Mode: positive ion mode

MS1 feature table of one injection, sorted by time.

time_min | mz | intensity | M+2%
0.04 | 230.893 | 3.8e3 | -
0.08 | 220.169 | 3.9e3 | -
0.09 | 195.961 | 4.4e3 | -
0.13 | 271.920 | 4.1e3 | -
0.13 | 282.910 | 3.2e3 | -
0.13 | 263.932 | 3.0e3 | -
0.13 | 242.002 | 2.7e3 | -
0.15 | 202.015 | 5.1e3 | -
0.15 | 308.958 | 3.7e3 | -
0.15 | 241.999 | 2.7e3 | -
0.16 | 255.945 | 1.3e4 | -
0.16 | 194.156 | 5.1e3 | -
0.17 | 271.923 | 3.7e3 | -
0.18 | 275.994 | 3.0e3 | -
0.19 | 263.928 | 2.9e3 | -
0.20 | 272.936 | 4.9e3 | -
0.23 | 177.951 | 3.6e3 | -
0.23 | 263.932 | 2.9e3 | -
0.24 | 204.046 | 4.1e3 | -
0.25 | 255.003 | 4.4e3 | -
0.26 | 259.143 | 2.1e4 | -
0.26 | 139.989 | 2.0e4 | -
0.26 | 267.146 | 1.7e4 | -
0.26 | 301.115 | 1.5e4 | -
0.26 | 303.114 | 1.3e4 | -
0.26 | 322.142 | 9.8e3 | -
0.26 | 257.131 | 7.3e3 | -
0.26 | 299.116 | 6.0e3 | -
0.26 | 173.002 | 5.8e3 | -
0.26 | 98.962 | 4.8e3 | -
0.26 | 324.137 | 3.6e3 | -
0.27 | 293.122 | 9.6e3 | -
0.27 | 271.920 | 4.6e3 | -
0.27 | 230.893 | 4.1e3 | -
0.27 | 236.992 | 2.7e3 | -
0.27 | 287.177 | 3.5e3 | -
0.30 | 307.151 | 8.6e3 | -
0.30 | 204.050 | 1.1e4 | -
0.30 | 274.968 | 8.6e3 | -
0.30 | 275.990 | 8.3e3 | -
